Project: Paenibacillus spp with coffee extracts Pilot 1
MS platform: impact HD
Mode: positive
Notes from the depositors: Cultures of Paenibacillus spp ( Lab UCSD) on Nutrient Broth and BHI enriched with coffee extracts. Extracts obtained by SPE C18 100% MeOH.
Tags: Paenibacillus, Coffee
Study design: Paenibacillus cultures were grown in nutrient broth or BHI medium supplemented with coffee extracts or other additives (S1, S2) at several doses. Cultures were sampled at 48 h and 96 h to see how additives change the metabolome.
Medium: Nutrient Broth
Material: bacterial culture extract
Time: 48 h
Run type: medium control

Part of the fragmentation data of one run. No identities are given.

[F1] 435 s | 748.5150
**TALL (over 40%)** 748.5150
**MEDIUM (10 to 40%)** 719.4926; 719.9952
**SHORT (up to 10%)** 720.4954; 746.5000; 157.0995; 720.9972; 746.8364; 746.1669

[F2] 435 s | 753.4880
**TALL (over 40%)** 719.4923; 719.9937; 750.0198; 720.4960
**MEDIUM (10 to 40%)** 750.5198; 751.1684; 749.5178; 750.8337; 751.5029; 720.9977
**SHORT (up to 10%)** 751.8353; 751.0179; 721.4976; 736.1610; 736.4946; 749.0168; 685.4362

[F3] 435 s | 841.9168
**TALL (over 40%)** 841.9161
**MEDIUM (10 to 40%)** 840.3331; 749.0170; 748.5152; 840.0798; 785.1924
**SHORT (up to 10%)** 785.5269; 822.5710; 784.8557; 749.5179; 818.8822; 719.4943; 819.2197; 819.5460; 838.5671; 719.9970; 770.5244; 839.5519; 175.1123; 822.2286; 822.9041; 807.5455; 785.8547; 838.0688; 117.0646; 838.8929; 819.8816; 771.0279; 447.2830; 186.1027; 233.1565; 808.0480; 820.2239

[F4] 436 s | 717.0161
**TALL (over 40%)** 157.0998; 713.9942; 713.4887
**MEDIUM (10 to 40%)** 698.4707; 714.4868; 215.1455; 698.9715; 714.1220; 715.4609; 99.0516; 715.2186; 687.7921; 699.4699; 687.4594; 692.4564; 668.4467

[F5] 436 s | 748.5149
**TALL (over 40%)** 748.5145
**SHORT (up to 10%)** 719.4945; 719.9951; 720.4966; 157.1003; 746.4996

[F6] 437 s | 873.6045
**TALL (over 40%)** 873.6055; 844.5845
**MEDIUM (10 to 40%)** 845.0850; 845.5876
**SHORT (up to 10%)** 846.0869; 844.0759; 843.5760; 871.5994; 819.2147; 748.5131; 819.5504; 818.8831; 853.5746; 853.2397; 819.8797; 871.2670; 840.5782; 855.0922; 749.5173; 854.8461; 855.3409; 870.8366; 871.0825; 749.0132; 871.3369; 848.5710; 792.5389; 841.9177; 869.8597; 842.5838; 840.3337; 870.9316; 117.0635; 836.5715; 870.1020; 848.9118

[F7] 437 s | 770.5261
**TALL (over 40%)** 770.5251
**SHORT (up to 10%)** 767.4803; 751.1688; 750.8360; 751.5032; 767.8186; 767.1422; 685.4387; 769.0217; 157.0996; 721.4771; 721.8159; 768.5054; 768.7678; 767.2424; 768.1512; 751.8371; 719.4887; 717.1406; 746.1598; 742.5139; 722.1450; 766.8064; 712.4754; 768.2469; 712.1334; 746.4997; 741.4945; 756.4952; 766.9675; 754.2542

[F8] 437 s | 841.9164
**TALL (over 40%)** 841.9171
**MEDIUM (10 to 40%)** 748.5141; 840.3340; 749.0162; 840.0809; 819.2178; 749.5174
**SHORT (up to 10%)** 818.8832; 838.5665; 785.1931; 819.5518; 822.5672; 785.5287; 784.8576; 838.8992; 838.2280; 770.5264; 822.2317; 819.8862; 117.0637; 807.5493; 838.0705; 750.0195; 822.9056; 157.0804; 771.0339; 839.5536; 839.2352; 175.1113; 447.2877; 785.8621; 840.1947; 823.5552; 820.2174; 823.2378; 795.5455

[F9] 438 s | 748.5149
**TALL (over 40%)** 748.5146
**SHORT (up to 10%)** 719.4927; 157.1001; 719.9945; 746.4956; 746.1656

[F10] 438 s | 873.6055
**TALL (over 40%)** 873.6059
**MEDIUM (10 to 40%)** 844.5846; 845.0858
**SHORT (up to 10%)** 845.5875; 819.2162; 819.5568; 843.5751; 818.8804; 748.5208; 846.0893; 844.0775; 853.2386; 749.0193; 855.0986; 871.5964; 853.5762; 854.8401; 842.5829; 852.9097; 870.5855; 749.5144; 819.8926; 870.8392; 869.8674; 854.5903; 855.3403; 842.2520; 117.0637; 871.2696; 871.3489; 872.0840; 871.0956; 841.9133; 175.1112; 848.5662; 842.9148

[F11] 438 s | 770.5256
**TALL (over 40%)** 770.5250
**SHORT (up to 10%)** 721.8160; 767.4778; 751.1685; 767.1441; 750.8325; 722.1601; 768.4908; 767.8110; 768.7701; 769.0146; 685.4379; 767.7236; 157.0977; 751.4999; 768.1550; 721.4841; 712.4767; 754.2709; 686.4519; 766.8352; 767.0493; 746.4963; 687.7952; 712.1425; 754.5037; 745.8474; 767.2101; 747.1499; 754.7590; 712.8057; 722.4821

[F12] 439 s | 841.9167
**TALL (over 40%)** 841.9174
**MEDIUM (10 to 40%)** 748.5140; 749.0154; 840.3318; 749.5182; 840.0826; 819.2148; 838.5626
**SHORT (up to 10%)** 818.8820; 819.5510; 838.2328; 785.1965; 839.2348; 838.8914; 750.0187; 770.5242; 819.8817; 822.5684; 785.5250; 839.5594; 784.8623; 822.2362; 838.0727; 822.9039; 785.8632; 771.0287; 823.5626; 117.0644; 807.5489; 840.1874; 175.1116; 447.2899; 186.1054; 771.5337; 737.5087; 823.2390

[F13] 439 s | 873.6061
**TALL (over 40%)** 873.6059
**MEDIUM (10 to 40%)** 844.5836
**SHORT (up to 10%)** 845.0857; 845.5885; 819.2161; 819.5516; 748.5121; 749.0179; 818.8788; 843.5756; 853.5759; 844.0779; 853.2422; 871.6000; 852.9039; 855.3439; 749.5150; 855.0934; 853.9094; 854.5883; 117.0643; 819.8840; 846.0894; 871.2690; 870.5850; 870.9307; 869.8585; 855.5874; 871.0897; 854.8389; 175.1122; 233.1592; 870.1044; 834.5647; 871.3479; 871.9323

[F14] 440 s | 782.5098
**TALL (over 40%)** 748.5154; 749.0165; 749.5183
**MEDIUM (10 to 40%)** 750.0204; 779.0401
**SHORT (up to 10%)** 778.5374; 779.5353; 750.5215; 756.1757; 780.5253

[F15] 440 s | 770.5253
**TALL (over 40%)** 770.5262
**SHORT (up to 10%)** 767.4787; 721.8176; 157.1003; 767.1436; 721.4824; 722.1624; 767.7172; 755.2446; 767.8093; 751.1721; 755.5006; 768.2648; 768.5142; 742.5098; 767.9726; 746.4956; 712.1370; 685.4399; 768.7665; 750.8262; 686.4377; 729.7319; 706.8078; 741.4963; 746.1625; 769.0064; 751.4964; 740.8359; 727.1485; 751.8344; 115.0467

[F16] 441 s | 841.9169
**TALL (over 40%)** 841.9169
**MEDIUM (10 to 40%)** 748.5140; 749.0172; 840.3337; 749.5192; 838.5649; 838.8996; 819.2181
**SHORT (up to 10%)** 840.0803; 818.8824; 819.5491; 838.2312; 839.2335; 750.0218; 822.5679; 784.8582; 785.1896; 839.5646; 819.8855; 785.5284; 770.5242; 822.2382; 778.0364; 820.2142; 777.5317; 823.5615; 838.0714; 771.0316; 117.0652; 790.2043; 789.8671; 799.5447; 785.8589; 822.9039; 839.8805; 789.5325

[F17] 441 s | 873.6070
**TALL (over 40%)** 873.6066
**SHORT (up to 10%)** 844.5851; 845.0849; 748.5149; 818.8836; 749.0192; 819.2149; 852.9048; 853.5769; 853.2417; 819.5547; 843.5798; 855.1005; 845.5885; 749.5181; 871.5922; 855.3467; 871.0966; 117.0646; 819.8857; 869.8624; 844.0744; 840.3367; 853.9138; 842.5826; 175.1117; 854.5900; 842.2548; 870.6044; 840.8356; 840.5820; 836.5730; 870.9399; 870.8420; 854.8441; 872.0967

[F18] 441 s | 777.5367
**TALL (over 40%)** 777.5369; 748.5161
**MEDIUM (10 to 40%)** 749.0175
**SHORT (up to 10%)** 749.5202; 775.5161; 755.8414; 775.8509; 755.5062; 756.1752; 775.1890; 721.8179; 750.0195; 774.8449; 721.4828; 756.5123; 722.1512; 157.1007; 751.5004

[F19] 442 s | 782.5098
**TALL (over 40%)** 748.5156; 749.0167; 749.5190
**MEDIUM (10 to 40%)** 779.0405; 778.5408; 750.0193; 779.5400
**SHORT (up to 10%)** 750.5222; 756.1767; 780.0441; 755.8450; 778.0352; 721.8181; 780.5295; 756.5126; 721.4845

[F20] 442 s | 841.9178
**TALL (over 40%)** 841.9167
**MEDIUM (10 to 40%)** 748.5157; 749.0164; 838.5654; 840.3336; 838.8989; 749.5197; 838.2285; 840.0832
**SHORT (up to 10%)** 839.2342; 819.2171; 818.8819; 750.0212; 819.5510; 777.5378; 839.5649; 822.5688; 778.0381; 819.8856; 823.5607; 785.1951; 770.5240; 838.0703; 778.5364; 822.2382; 784.8560; 789.8652; 785.5292; 790.1970; 820.2283; 789.5313; 823.8041; 823.2377; 839.8948; 755.8459; 771.0276

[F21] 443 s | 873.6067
**TALL (over 40%)** 873.6064
**SHORT (up to 10%)** 853.2422; 844.5818; 819.2133; 852.9020; 749.0165; 845.0871; 818.8814; 748.5126; 853.5767; 819.5493; 855.0892; 117.0646; 175.1106; 749.5134; 871.6027; 854.8422; 844.0797; 836.5697; 855.3430; 853.9042; 871.3397; 869.8505; 870.8446; 843.5776; 842.2532; 819.8785; 871.0885; 845.5958

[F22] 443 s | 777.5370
**TALL (over 40%)** 777.5369
**MEDIUM (10 to 40%)** 748.5150; 749.0169
**SHORT (up to 10%)** 749.5181; 775.5203; 755.8417; 755.5090; 775.8519; 775.1901; 756.1776; 774.8582; 157.1002; 721.8206; 750.0184; 756.5126; 721.4877; 722.1540; 776.0150

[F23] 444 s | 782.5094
**TALL (over 40%)** 748.5160; 749.0165; 779.0410; 749.5191
**MEDIUM (10 to 40%)** 778.5405; 779.5432; 750.0210
**SHORT (up to 10%)** 756.1786; 780.0409; 778.0357; 750.5188; 780.5255; 721.4861; 756.5123; 755.8376; 722.1532; 780.1901; 721.8199; 779.7787

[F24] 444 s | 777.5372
**TALL (over 40%)** 777.5369
**MEDIUM (10 to 40%)** 748.5148
**SHORT (up to 10%)** 749.0168; 775.5224; 749.5175; 755.8411; 775.1923; 775.8541; 755.5062; 774.8540; 756.1787; 157.0999; 756.5118; 721.8225; 750.0282; 776.0195; 721.4860; 215.1472

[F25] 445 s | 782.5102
**TALL (over 40%)** 779.0405; 778.5402; 748.5157; 749.0176
**MEDIUM (10 to 40%)** 779.5417; 749.5184; 750.0230
**SHORT (up to 10%)** 756.1757; 778.0401; 780.0391; 780.5263; 755.8428; 756.5084; 780.1887; 756.8423; 750.5173; 755.5010; 722.1476; 721.8181; 760.8412; 780.8474

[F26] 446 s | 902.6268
**TALL (over 40%)** 902.6263; 873.6064
**MEDIUM (10 to 40%)** 874.1082; 874.6116; 842.2521
**SHORT (up to 10%)** 841.9183; 841.5852; 842.5867; 875.1125; 872.5984; 873.1002; 778.0388; 853.5756; 777.5387; 842.9193; 853.2405; 838.5656; 852.9080; 838.2304; 838.8942; 899.2391; 861.5900; 866.0983; 861.9366; 804.5397; 854.8509; 117.0646; 186.1041; 899.5708; 858.5775; 853.9016; 860.9189; 839.2307; 898.9035

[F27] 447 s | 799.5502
**TALL (over 40%)** 799.5492
**SHORT (up to 10%)** 775.1865; 741.1666; 774.8596; 798.0428; 755.5122; 741.5007; 740.8336; 755.8427; 797.5364; 797.7945; 775.5193; 775.8576; 756.1815; 770.1770; 797.2233; 157.1011; 770.5190; 796.5350; 797.3015; 776.1978; 741.8482; 755.2563; 779.7695; 746.1631; 797.0568; 796.1796; 796.8303; 796.9940; 797.1725; 771.1828; 721.4915; 746.5012; 751.5071

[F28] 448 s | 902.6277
**TALL (over 40%)** 902.6274
**MEDIUM (10 to 40%)** 873.6063; 874.1083
**SHORT (up to 10%)** 841.9189; 874.6097; 841.5831; 842.2551; 842.5812; 872.6019; 778.0437; 777.5394; 842.9279; 838.5646; 853.5785; 778.5446; 875.1138; 853.2424; 873.0985; 899.5763; 865.5940; 860.9253; 861.5966; 838.8996; 823.8895; 843.2537; 876.2717; 899.2399; 857.5840; 117.0646; 898.9099; 861.2623; 866.6025; 838.2319; 175.1131; 866.1050; 853.9114

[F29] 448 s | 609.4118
**TALL (over 40%)** 609.4106
**SHORT (up to 10%)** 590.0631; 590.3999; 590.7349; 591.0704; 186.9761; 409.2606; 589.3801; 117.0684; 184.8708; 606.0599; 389.2477; 505.3285; 240.9503; 254.9683; 310.3004

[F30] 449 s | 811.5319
**TALL (over 40%)** 777.5374; 778.0390; 778.5397
**MEDIUM (10 to 40%)** 779.0438; 808.0621; 789.8664; 807.5632
**SHORT (up to 10%)** 809.5463; 809.2134; 809.8768; 808.8784; 779.5441; 789.5347; 790.1981; 808.5610; 755.8429; 790.5341; 755.5071; 756.1750

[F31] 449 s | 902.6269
**TALL (over 40%)** 902.6270
**MEDIUM (10 to 40%)** 873.6056; 874.1092
**SHORT (up to 10%)** 841.9189; 842.2493; 874.6103; 841.5819; 777.5328; 842.5909; 778.0374; 838.5685; 872.5985; 842.9179; 778.5427; 873.0994; 838.8947; 875.1113; 823.5551; 866.0903; 117.0638; 853.2405; 853.5755; 861.5994; 838.2297; 860.0768; 860.9313; 898.9009; 865.5880; 861.2675; 860.5823; 899.2407; 855.0981; 899.9047; 175.1119; 866.5993; 899.5760

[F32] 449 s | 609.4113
**TALL (over 40%)** 609.4100
**SHORT (up to 10%)** 590.0638; 590.3983; 590.7319; 591.0663; 589.3899; 172.9593

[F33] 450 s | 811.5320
**TALL (over 40%)** 777.5360; 778.0374; 778.5392
**MEDIUM (10 to 40%)** 779.0411; 808.0615; 807.5610; 789.8674; 809.2133
**SHORT (up to 10%)** 808.8807; 809.5443; 789.5311; 809.8795; 790.1971; 808.5613; 779.5414; 790.5312; 809.0502; 755.5025; 755.8465

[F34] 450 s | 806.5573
**TALL (over 40%)** 806.5583; 777.5364; 778.0381
**MEDIUM (10 to 40%)** 804.5389; 804.8737; 778.5385; 804.2054
**SHORT (up to 10%)** 789.5284; 789.8647; 755.8431; 755.5067; 779.0432; 771.5373

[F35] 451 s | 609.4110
**TALL (over 40%)** 609.4113
**SHORT (up to 10%)** 590.0633; 590.3972; 117.0651; 590.7295; 447.2878

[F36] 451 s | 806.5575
**TALL (over 40%)** 806.5582; 777.5367
**MEDIUM (10 to 40%)** 778.0388; 804.5420
**SHORT (up to 10%)** 778.5400; 804.2072; 804.8764; 157.1003; 789.8658; 779.0428; 789.5312; 790.2005; 786.7769

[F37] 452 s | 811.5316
**TALL (over 40%)** 777.5367; 778.0374; 778.5396
**MEDIUM (10 to 40%)** 808.0622; 807.5602; 779.0384; 809.2126; 809.5471; 808.8790; 789.8655; 809.8787; 808.5589
**SHORT (up to 10%)** 790.1992; 789.5302; 779.5439; 809.0632; 807.0591; 790.5328; 755.8418; 755.5142; 756.1724

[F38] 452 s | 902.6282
**TALL (over 40%)** 902.6284
**SHORT (up to 10%)** 841.9193; 841.5850; 842.2532; 873.6085; 842.5850; 874.1119; 778.0382; 872.5945; 842.9186; 777.5345; 874.6061; 843.2408; 861.2649; 823.5637; 778.5411; 823.8870; 866.1001; 865.5967; 843.5712; 117.0637; 838.8970; 807.0590; 838.5661; 175.1123; 806.5595; 857.5787; 899.5721; 866.5933; 899.6085; 840.3274; 807.5540

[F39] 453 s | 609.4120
**TALL (over 40%)** 609.4111
**SHORT (up to 10%)** 117.0637

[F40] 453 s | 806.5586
**TALL (over 40%)** 806.5587
**MEDIUM (10 to 40%)** 777.5367; 778.0394
**SHORT (up to 10%)** 804.5414; 778.5417; 804.2026; 804.8721; 157.0990; 789.5369; 789.8641; 760.5141; 780.5233; 779.0395; 771.5413; 786.5345; 775.5228; 805.0479; 803.9998; 755.8453; 769.7607; 760.1793; 787.0286; 760.8459
